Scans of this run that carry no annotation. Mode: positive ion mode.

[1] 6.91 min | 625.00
[511.158,32%]|[454.119,22%]|[453.115,100%]|[427.173,23%]|[413.123,23%]|[355.081,37%]|[353.230,19%]|[327.142,86%]|[297.040,44%]|[272.237,20%]|[265.107,19%]|[207.065,54%]|[189.055,24%]|[149.023,86%]

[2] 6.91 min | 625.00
[511.158,25%]|[454.119,16%]|[453.116,75%]|[427.174,13%]|[413.124,16%]|[355.081,25%]|[328.146,15%]|[327.142,100%]|[297.040,31%]|[272.238,16%]|[265.107,14%]|[207.066,38%]|[189.055,17%]|[149.024,64%]

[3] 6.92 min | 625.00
[511.157,17%]|[454.119,18%]|[453.115,81%]|[413.123,16%]|[355.081,26%]|[328.145,16%]|[327.142,100%]|[297.039,33%]|[272.237,13%]|[265.107,13%]|[207.065,35%]|[189.054,18%]|[149.023,66%]|[121.029,12%]

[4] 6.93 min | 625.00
[511.157,10%]|[454.119,23%]|[453.116,98%]|[413.123,18%]|[355.082,31%]|[328.145,16%]|[327.142,100%]|[297.039,38%]|[272.238,12%]|[265.107,13%]|[207.065,37%]|[189.055,21%]|[149.023,74%]|[121.029,14%]

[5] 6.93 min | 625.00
[454.119,23%]|[453.115,100%]|[413.123,18%]|[355.081,29%]|[328.145,13%]|[327.142,84%]|[297.039,37%]|[284.237,9%]|[272.237,12%]|[265.107,11%]|[207.065,35%]|[189.055,20%]|[149.023,72%]|[121.029,14%]

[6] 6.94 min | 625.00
[454.119,23%]|[453.115,100%]|[413.123,17%]|[355.081,29%]|[328.145,10%]|[327.142,70%]|[297.040,35%]|[284.237,10%]|[272.237,13%]|[265.107,11%]|[207.065,34%]|[189.055,18%]|[149.023,69%]|[121.029,13%]

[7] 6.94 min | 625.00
[470.362,11%]|[454.119,22%]|[453.116,100%]|[413.123,16%]|[355.082,27%]|[327.142,48%]|[297.040,32%]|[284.238,12%]|[272.238,16%]|[265.107,11%]|[207.066,33%]|[189.055,17%]|[149.024,66%]|[121.029,13%]

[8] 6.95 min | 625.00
[470.363,20%]|[454.119,22%]|[453.116,100%]|[413.123,16%]|[355.081,26%]|[327.142,25%]|[297.040,31%]|[284.237,15%]|[272.238,19%]|[265.107,10%]|[207.065,34%]|[189.055,15%]|[149.023,66%]|[121.029,13%]

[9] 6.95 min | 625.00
[470.363,25%]|[454.119,22%]|[453.116,100%]|[413.123,17%]|[355.081,27%]|[327.142,11%]|[297.039,31%]|[286.253,14%]|[284.238,17%]|[272.238,21%]|[207.066,37%]|[189.055,16%]|[149.023,68%]|[121.029,13%]

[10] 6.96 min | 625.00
[470.362,26%]|[454.119,22%]|[453.116,100%]|[441.372,30%]|[423.363,28%]|[355.081,29%]|[353.071,22%]|[297.040,33%]|[286.253,22%]|[284.237,21%]|[272.238,26%]|[207.065,39%]|[189.055,17%]|[149.023,75%]

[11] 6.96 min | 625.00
[599.393,32%]|[453.116,100%]|[442.376,28%]|[441.372,94%]|[423.362,84%]|[355.081,33%]|[353.071,68%]|[297.039,37%]|[286.253,36%]|[284.237,32%]|[272.238,41%]|[225.197,33%]|[207.065,45%]|[149.024,83%]

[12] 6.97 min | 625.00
[599.394,35%]|[453.116,36%]|[442.376,31%]|[441.373,100%]|[424.365,27%]|[423.362,91%]|[353.071,71%]|[317.051,24%]|[284.238,24%]|[272.238,29%]|[268.206,23%]|[225.197,48%]|[149.024,37%]|[100.112,24%]

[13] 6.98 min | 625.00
[599.394,35%]|[466.277,30%]|[442.376,30%]|[441.373,100%]|[424.366,27%]|[423.362,90%]|[353.072,76%]|[317.051,24%]|[284.237,23%]|[272.238,28%]|[268.207,27%]|[225.197,72%]|[143.118,23%]|[100.112,34%]

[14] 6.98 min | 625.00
[599.394,35%]|[466.277,55%]|[442.376,30%]|[441.372,99%]|[424.365,26%]|[423.362,87%]|[353.071,75%]|[317.051,24%]|[284.238,27%]|[272.238,34%]|[268.206,37%]|[225.197,100%]|[143.118,35%]|[100.112,46%]

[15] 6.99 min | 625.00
[599.393,26%]|[466.277,65%]|[442.376,21%]|[441.372,70%]|[439.356,26%]|[423.362,64%]|[353.071,50%]|[284.237,29%]|[272.237,33%]|[268.206,38%]|[254.190,24%]|[225.196,100%]|[143.118,34%]|[100.112,47%]

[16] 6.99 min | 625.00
[485.178,29%]|[466.277,69%]|[441.372,53%]|[439.357,44%]|[423.362,48%]|[353.072,37%]|[286.253,24%]|[284.238,36%]|[272.238,43%]|[268.206,46%]|[254.191,31%]|[225.197,100%]|[143.118,33%]|[100.112,49%]

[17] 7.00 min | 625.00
[500.298,33%]|[485.178,66%]|[466.278,69%]|[441.372,43%]|[439.357,60%]|[423.362,39%]|[286.253,38%]|[284.237,54%]|[272.238,64%]|[268.207,60%]|[254.191,46%]|[225.197,100%]|[143.118,35%]|[100.112,50%]

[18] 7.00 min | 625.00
[500.298,45%]|[485.178,100%]|[471.199,59%]|[466.279,44%]|[439.357,53%]|[353.229,34%]|[286.252,47%]|[284.237,64%]|[272.238,77%]|[268.206,59%]|[254.191,52%]|[225.197,62%]|[187.076,38%]|[100.112,35%]

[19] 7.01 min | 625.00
[500.298,25%]|[485.178,50%]|[472.203,23%]|[471.199,100%]|[439.357,18%]|[353.230,23%]|[286.253,29%]|[284.237,39%]|[272.238,42%]|[268.206,30%]|[266.191,18%]|[254.192,28%]|[207.066,19%]|[187.076,20%]

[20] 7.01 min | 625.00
[500.299,11%]|[485.178,16%]|[472.203,24%]|[471.199,100%]|[353.229,12%]|[286.253,16%]|[284.237,19%]|[282.222,10%]|[272.238,22%]|[268.206,13%]|[266.191,9%]|[254.192,13%]|[252.175,9%]|[207.066,10%]

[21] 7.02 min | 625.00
[483.126,8%]|[472.203,24%]|[471.199,100%]|[353.230,9%]|[299.129,7%]|[286.253,15%]|[284.237,15%]|[282.222,9%]|[272.238,15%]|[268.206,10%]|[266.191,7%]|[254.192,9%]|[252.175,8%]|[207.065,7%]

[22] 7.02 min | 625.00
[579.370,6%]|[483.126,13%]|[472.203,24%]|[471.199,100%]|[353.230,9%]|[286.253,17%]|[284.237,14%]|[282.222,9%]|[272.238,15%]|[270.229,9%]|[268.206,10%]|[266.191,8%]|[254.191,9%]|[252.175,8%]

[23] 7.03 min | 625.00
[483.127,24%]|[472.203,24%]|[471.199,100%]|[353.230,11%]|[286.253,25%]|[284.237,20%]|[282.222,11%]|[272.238,21%]|[270.237,25%]|[268.206,14%]|[266.191,11%]|[254.191,14%]|[252.175,12%]|[116.070,13%]

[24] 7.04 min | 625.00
[483.126,46%]|[472.203,23%]|[471.199,100%]|[469.147,40%]|[400.173,36%]|[330.264,31%]|[286.253,42%]|[284.237,34%]|[272.238,38%]|[270.241,77%]|[268.206,26%]|[266.191,23%]|[254.190,24%]|[116.071,47%]

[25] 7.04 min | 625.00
[483.126,44%]|[471.199,45%]|[469.147,81%]|[400.173,55%]|[330.264,42%]|[286.253,37%]|[284.237,34%]|[272.238,36%]|[270.241,100%]|[268.206,29%]|[266.190,25%]|[254.191,27%]|[135.081,27%]|[116.071,62%]

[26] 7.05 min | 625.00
[483.127,23%]|[470.151,23%]|[469.147,100%]|[400.173,49%]|[330.264,30%]|[286.253,25%]|[284.238,26%]|[272.238,28%]|[270.242,75%]|[268.207,23%]|[266.191,20%]|[254.191,20%]|[135.081,24%]|[116.071,46%]

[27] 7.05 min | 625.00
[527.152,11%]|[470.151,22%]|[469.147,100%]|[400.173,35%]|[330.264,19%]|[286.253,19%]|[284.238,22%]|[272.237,20%]|[270.241,45%]|[268.206,19%]|[266.191,16%]|[254.191,17%]|[135.081,16%]|[116.071,26%]

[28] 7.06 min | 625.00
[527.152,18%]|[470.151,23%]|[469.147,100%]|[400.174,23%]|[286.253,20%]|[284.237,23%]|[272.238,22%]|[270.239,30%]|[268.206,17%]|[266.191,15%]|[254.190,17%]|[240.232,21%]|[135.081,13%]|[116.071,16%]

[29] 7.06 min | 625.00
[527.152,32%]|[470.151,23%]|[469.147,100%]|[400.173,15%]|[286.253,26%]|[284.237,30%]|[282.222,14%]|[274.254,14%]|[272.238,26%]|[270.234,27%]|[268.207,21%]|[266.191,18%]|[254.191,20%]|[240.233,70%]

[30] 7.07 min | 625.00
[527.153,22%]|[490.232,12%]|[469.147,39%]|[421.347,14%]|[286.253,18%]|[284.238,20%]|[274.254,11%]|[272.238,18%]|[270.225,10%]|[268.206,13%]|[266.191,11%]|[254.191,14%]|[241.236,17%]|[240.233,100%]

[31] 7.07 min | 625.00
[527.152,11%]|[490.233,7%]|[469.147,12%]|[439.357,11%]|[421.346,11%]|[286.253,11%]|[284.238,12%]|[274.253,7%]|[272.237,11%]|[270.224,7%]|[268.206,8%]|[254.191,9%]|[241.236,16%]|[240.232,100%]

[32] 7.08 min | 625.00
[597.379,5%]|[529.205,6%]|[441.372,8%]|[439.357,15%]|[423.361,7%]|[421.346,11%]|[286.253,8%]|[284.237,8%]|[274.254,5%]|[272.237,8%]|[268.207,6%]|[254.191,7%]|[241.236,17%]|[240.233,100%]

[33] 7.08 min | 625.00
[599.393,15%]|[597.378,10%]|[529.205,12%]|[442.376,8%]|[441.372,27%]|[440.361,9%]|[439.357,28%]|[423.362,21%]|[421.347,17%]|[286.253,8%]|[284.238,8%]|[272.237,7%]|[241.236,17%]|[240.233,100%]

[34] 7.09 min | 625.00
[617.405,16%]|[600.397,12%]|[599.394,33%]|[597.378,15%]|[529.205,21%]|[442.376,17%]|[441.372,58%]|[440.360,13%]|[439.357,42%]|[424.365,13%]|[423.362,43%]|[421.347,24%]|[241.236,17%]|[240.233,100%]

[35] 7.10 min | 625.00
[617.404,27%]|[600.398,21%]|[599.394,57%]|[597.379,20%]|[529.205,32%]|[442.376,31%]|[441.372,100%]|[440.361,17%]|[439.357,54%]|[424.366,23%]|[423.362,75%]|[421.346,32%]|[240.233,83%]|[163.060,16%]

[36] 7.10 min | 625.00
[617.405,27%]|[600.398,21%]|[599.394,58%]|[597.379,17%]|[529.205,26%]|[515.226,22%]|[442.376,31%]|[441.373,100%]|[439.357,44%]|[424.366,23%]|[423.362,74%]|[421.347,24%]|[240.233,42%]|[163.060,16%]

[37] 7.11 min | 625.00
[617.404,28%]|[600.397,22%]|[599.394,58%]|[597.378,14%]|[529.204,21%]|[515.225,51%]|[442.376,31%]|[441.372,100%]|[439.357,38%]|[424.365,23%]|[423.362,75%]|[421.346,21%]|[240.232,22%]|[163.060,16%]

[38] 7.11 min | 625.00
[617.405,27%]|[600.397,22%]|[599.395,57%]|[529.206,17%]|[516.229,26%]|[515.226,100%]|[442.377,31%]|[441.373,97%]|[439.358,33%]|[424.366,23%]|[423.362,73%]|[421.348,19%]|[286.253,18%]|[163.060,16%]

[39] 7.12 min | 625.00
[617.404,14%]|[600.395,13%]|[599.394,31%]|[516.229,26%]|[515.225,100%]|[442.376,16%]|[441.372,54%]|[439.357,15%]|[424.365,12%]|[423.362,41%]|[286.253,16%]|[284.238,10%]|[222.128,11%]|[91.054,9%]

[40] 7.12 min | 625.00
[617.404,9%]|[600.393,9%]|[599.393,19%]|[516.229,26%]|[515.225,100%]|[442.376,9%]|[441.373,32%]|[439.357,9%]|[423.362,25%]|[286.253,20%]|[284.238,12%]|[272.238,10%]|[236.144,9%]|[222.128,11%]

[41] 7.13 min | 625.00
[599.393,15%]|[516.229,27%]|[515.225,100%]|[513.173,26%]|[441.372,28%]|[423.362,23%]|[286.253,32%]|[284.238,17%]|[272.237,15%]|[268.206,13%]|[240.175,13%]|[236.144,14%]|[222.127,14%]|[91.055,10%]

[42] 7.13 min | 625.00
[599.394,20%]|[516.229,25%]|[515.225,100%]|[513.173,73%]|[441.373,55%]|[423.362,51%]|[298.253,20%]|[286.253,62%]|[284.238,31%]|[272.238,27%]|[270.222,19%]|[268.206,23%]|[240.175,31%]|[236.144,23%]

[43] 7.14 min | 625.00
[599.394,27%]|[515.226,47%]|[514.177,24%]|[513.174,100%]|[442.376,24%]|[441.373,83%]|[424.366,24%]|[423.362,80%]|[286.253,66%]|[284.238,33%]|[272.238,26%]|[268.207,26%]|[254.192,21%]|[240.175,35%]

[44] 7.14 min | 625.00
[599.394,32%]|[514.177,22%]|[513.173,94%]|[442.376,32%]|[441.372,100%]|[424.365,29%]|[423.362,95%]|[298.253,23%]|[286.253,68%]|[284.237,35%]|[272.238,27%]|[268.206,25%]|[254.191,22%]|[240.176,38%]

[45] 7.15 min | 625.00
[599.394,35%]|[513.174,68%]|[442.376,30%]|[441.373,99%]|[424.365,29%]|[423.362,100%]|[298.253,23%]|[286.253,70%]|[284.238,35%]|[272.237,26%]|[268.207,26%]|[266.191,19%]|[254.191,27%]|[240.177,32%]

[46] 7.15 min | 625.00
[599.393,39%]|[513.173,49%]|[466.277,28%]|[442.375,30%]|[441.372,98%]|[424.364,30%]|[423.362,100%]|[298.253,29%]|[286.253,93%]|[284.237,42%]|[272.237,32%]|[268.206,34%]|[254.191,44%]|[240.176,29%]

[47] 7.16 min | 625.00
[573.231,52%]|[466.278,66%]|[441.372,46%]|[423.361,52%]|[298.253,36%]|[286.253,100%]|[284.237,44%]|[282.222,24%]|[280.206,23%]|[272.237,35%]|[270.222,26%]|[268.206,42%]|[254.191,61%]|[254.121,23%]

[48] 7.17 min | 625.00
[574.234,29%]|[573.230,100%]|[466.278,54%]|[441.372,32%]|[423.361,34%]|[298.253,41%]|[286.253,87%]|[284.237,45%]|[282.222,23%]|[272.238,36%]|[270.221,25%]|[268.206,43%]|[254.191,60%]|[254.120,25%]

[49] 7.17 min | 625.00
[574.234,28%]|[573.230,100%]|[559.249,17%]|[466.277,24%]|[441.372,15%]|[423.361,15%]|[298.253,29%]|[286.253,55%]|[284.237,29%]|[282.222,16%]|[272.237,23%]|[268.206,31%]|[254.190,34%]|[254.120,15%]

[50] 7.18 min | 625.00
[574.234,29%]|[573.230,100%]|[560.254,19%]|[559.250,56%]|[466.278,12%]|[298.253,27%]|[286.253,49%]|[284.237,27%]|[282.221,14%]|[280.206,14%]|[272.238,20%]|[270.221,14%]|[268.206,26%]|[254.191,24%]

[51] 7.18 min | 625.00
[574.234,16%]|[573.230,58%]|[560.254,30%]|[559.251,100%]|[299.128,10%]|[298.253,17%]|[286.253,35%]|[284.237,18%]|[282.222,10%]|[272.238,14%]|[270.221,10%]|[268.206,18%]|[254.191,14%]|[214.254,15%]

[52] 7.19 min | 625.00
[574.234,5%]|[573.231,21%]|[561.258,6%]|[560.254,29%]|[559.251,100%]|[439.357,6%]|[299.128,8%]|[298.253,10%]|[286.253,22%]|[284.237,11%]|[272.238,8%]|[268.206,10%]|[254.191,7%]|[214.253,23%]

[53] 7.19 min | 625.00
[573.231,9%]|[561.257,6%]|[560.254,29%]|[559.251,100%]|[557.200,5%]|[299.127,7%]|[298.253,8%]|[286.253,19%]|[284.237,8%]|[272.237,6%]|[268.206,7%]|[254.191,6%]|[215.256,5%]|[214.253,32%]

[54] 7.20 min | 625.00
[561.258,6%]|[560.254,29%]|[559.251,100%]|[557.199,16%]|[299.128,8%]|[298.253,9%]|[286.253,22%]|[284.237,9%]|[272.238,6%]|[268.206,7%]|[266.190,5%]|[254.190,6%]|[215.256,7%]|[214.253,45%]

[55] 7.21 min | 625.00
[560.254,29%]|[559.251,100%]|[558.202,12%]|[557.199,45%]|[423.362,11%]|[298.253,15%]|[286.253,33%]|[284.237,12%]|[272.237,9%]|[268.206,9%]|[266.191,9%]|[254.191,10%]|[215.257,9%]|[214.253,59%]

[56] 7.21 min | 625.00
[599.393,13%]|[560.255,26%]|[559.251,85%]|[558.203,28%]|[557.199,100%]|[513.267,13%]|[441.372,23%]|[423.362,32%]|[298.253,29%]|[286.253,50%]|[284.237,19%]|[272.237,14%]|[254.191,19%]|[214.253,69%]

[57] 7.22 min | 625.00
[599.394,24%]|[559.250,37%]|[558.203,27%]|[557.199,100%]|[513.267,18%]|[442.376,13%]|[441.372,44%]|[424.365,15%]|[423.362,52%]|[298.253,32%]|[286.253,47%]|[284.237,17%]|[254.190,21%]|[214.253,41%]

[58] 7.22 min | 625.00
[617.404,23%]|[600.396,20%]|[599.393,51%]|[558.202,24%]|[557.199,92%]|[513.266,22%]|[442.375,32%]|[441.372,100%]|[424.365,30%]|[423.362,98%]|[298.253,37%]|[286.253,49%]|[254.191,29%]|[214.253,24%]

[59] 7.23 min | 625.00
[617.404,21%]|[600.397,18%]|[599.393,48%]|[581.383,12%]|[557.199,27%]|[442.376,31%]|[441.372,100%]|[424.365,25%]|[423.362,83%]|[405.351,13%]|[298.253,16%]|[286.253,23%]|[254.190,16%]|[203.179,10%]

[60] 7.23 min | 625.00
[617.404,20%]|[605.441,8%]|[600.397,18%]|[599.393,47%]|[581.383,11%]|[557.199,8%]|[442.375,31%]|[441.372,100%]|[424.365,25%]|[423.361,79%]|[405.351,12%]|[286.253,12%]|[254.190,10%]|[203.179,8%]

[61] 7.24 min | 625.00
[618.408,8%]|[617.404,21%]|[605.441,9%]|[600.397,19%]|[599.394,50%]|[581.383,11%]|[442.376,33%]|[441.372,100%]|[424.365,26%]|[423.362,82%]|[405.351,12%]|[286.253,8%]|[254.191,7%]|[203.179,9%]

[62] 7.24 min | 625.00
[618.407,8%]|[617.404,22%]|[605.440,9%]|[600.397,19%]|[599.393,50%]|[581.383,11%]|[442.378,31%]|[441.372,100%]|[424.365,27%]|[423.362,82%]|[405.351,12%]|[286.253,7%]|[254.191,6%]|[203.179,8%]

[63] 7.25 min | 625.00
[618.407,7%]|[617.404,18%]|[617.257,7%]|[605.440,7%]|[600.397,15%]|[599.393,42%]|[581.383,9%]|[442.378,30%]|[441.372,100%]|[424.365,22%]|[423.362,68%]|[405.351,10%]|[286.253,6%]|[203.179,7%]

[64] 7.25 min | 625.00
[618.407,8%]|[617.403,22%]|[617.257,9%]|[605.441,9%]|[600.397,19%]|[599.393,49%]|[581.383,10%]|[442.375,33%]|[441.372,100%]|[424.365,25%]|[423.362,80%]|[405.351,12%]|[254.191,8%]|[203.179,8%]

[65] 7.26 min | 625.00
[617.404,21%]|[617.257,9%]|[603.276,19%]|[600.397,18%]|[599.393,49%]|[581.383,10%]|[442.375,32%]|[441.372,100%]|[424.365,25%]|[423.362,81%]|[405.351,13%]|[286.253,9%]|[254.191,11%]|[228.269,12%]

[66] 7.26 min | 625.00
[617.404,20%]|[604.280,13%]|[603.277,40%]|[600.397,18%]|[599.394,47%]|[581.382,10%]|[442.376,31%]|[441.372,100%]|[424.365,24%]|[423.362,80%]|[405.351,13%]|[286.253,12%]|[254.191,15%]|[228.269,21%]

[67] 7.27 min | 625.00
[617.404,21%]|[604.281,24%]|[603.277,74%]|[600.397,18%]|[599.393,47%]|[442.376,30%]|[441.372,100%]|[424.365,24%]|[423.362,79%]|[405.351,14%]|[286.253,18%]|[254.191,22%]|[236.143,11%]|[228.269,34%]

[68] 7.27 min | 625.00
[617.404,16%]|[604.281,32%]|[603.277,100%]|[599.394,34%]|[442.376,21%]|[441.372,72%]|[424.365,18%]|[423.362,59%]|[298.253,14%]|[286.253,25%]|[254.191,25%]|[242.284,13%]|[236.143,15%]|[228.269,40%]

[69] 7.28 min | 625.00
[604.281,32%]|[603.277,100%]|[599.393,23%]|[511.157,21%]|[442.376,14%]|[441.372,49%]|[423.362,40%]|[298.253,22%]|[286.253,36%]|[284.237,15%]|[254.191,28%]|[242.285,25%]|[236.144,20%]|[228.269,39%]

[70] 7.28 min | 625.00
[604.280,30%]|[603.276,100%]|[511.157,39%]|[495.125,32%]|[441.371,37%]|[431.261,27%]|[423.361,34%]|[298.253,47%]|[286.253,63%]|[266.190,27%]|[254.191,39%]|[242.284,38%]|[236.143,27%]|[228.268,39%]

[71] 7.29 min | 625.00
[603.277,67%]|[511.156,57%]|[505.333,41%]|[495.125,77%]|[441.372,32%]|[431.260,43%]|[423.362,35%]|[298.253,90%]|[286.253,100%]|[284.237,37%]|[268.206,33%]|[266.190,38%]|[254.190,47%]|[242.285,39%]

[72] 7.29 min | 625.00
[603.277,23%]|[511.157,54%]|[505.334,50%]|[495.126,92%]|[441.372,24%]|[431.261,46%]|[423.362,29%]|[298.253,100%]|[286.253,95%]|[284.237,33%]|[268.207,27%]|[266.191,34%]|[254.191,39%]|[180.139,33%]

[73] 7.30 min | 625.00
[511.156,44%]|[505.333,56%]|[495.125,84%]|[441.371,23%]|[431.260,48%]|[423.361,26%]|[299.256,21%]|[298.253,100%]|[286.253,90%]|[284.237,29%]|[268.206,26%]|[266.190,29%]|[254.190,34%]|[180.138,36%]

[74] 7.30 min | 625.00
[511.157,38%]|[505.334,75%]|[495.126,74%]|[441.372,24%]|[431.260,52%]|[423.362,29%]|[298.253,100%]|[286.253,93%]|[284.237,28%]|[270.222,21%]|[268.207,24%]|[266.190,23%]|[254.190,31%]|[180.139,32%]

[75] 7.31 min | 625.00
[511.157,33%]|[506.338,23%]|[505.334,97%]|[495.126,51%]|[441.372,23%]|[431.261,63%]|[423.362,25%]|[298.253,86%]|[286.253,100%]|[284.238,29%]|[268.206,24%]|[266.191,23%]|[254.191,29%]|[180.138,23%]

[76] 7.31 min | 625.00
[511.157,21%]|[506.338,22%]|[505.334,100%]|[495.127,24%]|[431.262,60%]|[424.172,42%]|[298.253,66%]|[287.256,17%]|[286.253,85%]|[284.237,25%]|[268.206,21%]|[266.191,19%]|[254.191,22%]|[121.029,20%]

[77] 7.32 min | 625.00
[506.337,23%]|[505.334,100%]|[431.262,55%]|[425.175,22%]|[424.172,81%]|[300.268,16%]|[298.253,50%]|[286.253,75%]|[284.237,21%]|[268.206,19%]|[266.190,17%]|[259.097,27%]|[254.191,17%]|[121.028,33%]

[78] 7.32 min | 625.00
[506.337,19%]|[505.335,84%]|[431.262,38%]|[425.175,24%]|[424.173,100%]|[300.268,13%]|[299.128,14%]|[298.253,31%]|[286.253,48%]|[284.237,15%]|[268.206,14%]|[266.191,11%]|[259.097,31%]|[121.028,37%]

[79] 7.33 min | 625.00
[569.200,11%]|[506.337,18%]|[505.334,73%]|[431.261,29%]|[425.176,25%]|[424.172,100%]|[300.269,14%]|[299.128,11%]|[298.253,26%]|[286.253,36%]|[284.237,11%]|[268.206,12%]|[259.097,31%]|[121.029,36%]

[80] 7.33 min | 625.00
[569.200,16%]|[506.338,22%]|[505.334,92%]|[431.261,29%]|[425.176,23%]|[424.172,100%]|[300.269,23%]|[299.127,11%]|[298.253,29%]|[286.253,35%]|[284.237,11%]|[268.206,14%]|[259.097,32%]|[121.028,36%]

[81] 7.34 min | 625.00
[569.200,17%]|[506.338,25%]|[505.334,100%]|[431.261,25%]|[425.176,16%]|[424.172,73%]|[309.290,13%]|[300.268,32%]|[298.253,29%]|[286.253,33%]|[284.237,11%]|[268.206,15%]|[259.097,24%]|[121.028,27%]

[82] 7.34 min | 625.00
[569.200,17%]|[511.158,11%]|[506.338,25%]|[505.335,100%]|[439.357,14%]|[431.261,20%]|[424.173,37%]|[309.290,11%]|[300.268,34%]|[298.253,27%]|[286.253,30%]|[268.206,15%]|[259.097,13%]|[121.028,16%]

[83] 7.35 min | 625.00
[569.200,14%]|[511.157,19%]|[506.338,24%]|[505.334,100%]|[439.357,18%]|[431.261,15%]|[424.173,16%]|[300.269,30%]|[298.253,23%]|[286.253,28%]|[268.206,13%]|[256.206,11%]|[207.066,13%]|[149.023,11%]

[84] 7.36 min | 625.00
[569.199,12%]|[551.116,12%]|[511.157,39%]|[506.338,23%]|[505.334,100%]|[439.357,19%]|[431.261,12%]|[300.269,23%]|[298.253,19%]|[286.253,26%]|[268.206,11%]|[265.107,11%]|[207.065,16%]|[149.024,15%]

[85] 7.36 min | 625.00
[551.116,13%]|[512.160,18%]|[511.157,71%]|[506.338,24%]|[505.334,100%]|[439.357,15%]|[355.081,14%]|[300.268,18%]|[298.253,16%]|[286.253,24%]|[265.107,17%]|[207.065,21%]|[189.055,11%]|[149.024,19%]

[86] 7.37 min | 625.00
[512.161,25%]|[511.157,100%]|[506.338,24%]|[505.334,100%]|[471.165,15%]|[355.081,19%]|[300.268,19%]|[298.253,15%]|[297.039,13%]|[286.253,24%]|[265.107,21%]|[207.065,25%]|[189.055,14%]|[149.023,23%]

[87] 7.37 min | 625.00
[512.160,25%]|[511.157,100%]|[506.338,22%]|[505.334,91%]|[471.165,14%]|[355.081,18%]|[300.268,20%]|[298.253,13%]|[297.040,13%]|[286.253,21%]|[265.107,20%]|[207.065,23%]|[189.055,14%]|[149.023,22%]

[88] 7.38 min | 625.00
[512.160,25%]|[511.157,98%]|[506.337,24%]|[505.334,100%]|[471.165,15%]|[355.081,17%]|[300.269,27%]|[298.253,14%]|[297.039,13%]|[286.253,23%]|[265.107,19%]|[207.065,24%]|[189.055,13%]|[149.023,22%]

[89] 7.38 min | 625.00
[512.161,18%]|[511.157,75%]|[506.338,24%]|[505.334,100%]|[471.164,10%]|[355.081,12%]|[300.269,26%]|[298.253,15%]|[286.253,24%]|[268.206,11%]|[265.107,14%]|[207.065,19%]|[189.055,10%]|[149.023,18%]

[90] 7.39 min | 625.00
[551.116,9%]|[512.160,12%]|[511.157,50%]|[506.338,24%]|[505.335,100%]|[300.269,21%]|[298.253,15%]|[286.253,24%]|[284.237,9%]|[268.206,11%]|[265.108,11%]|[222.128,8%]|[207.066,16%]|[149.023,14%]

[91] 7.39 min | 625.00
[512.161,9%]|[511.157,39%]|[506.338,23%]|[505.335,100%]|[441.373,15%]|[423.362,15%]|[300.268,16%]|[298.254,16%]|[286.253,25%]|[284.237,9%]|[268.206,12%]|[222.128,13%]|[207.066,14%]|[149.023,12%]

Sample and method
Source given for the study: cover crops
Setting: hydroponic
Material: root exudate
Method: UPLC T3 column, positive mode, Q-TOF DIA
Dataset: CoverCrop RootExudates LCMS/MS DIA
Keywords: cover crops, root exudates
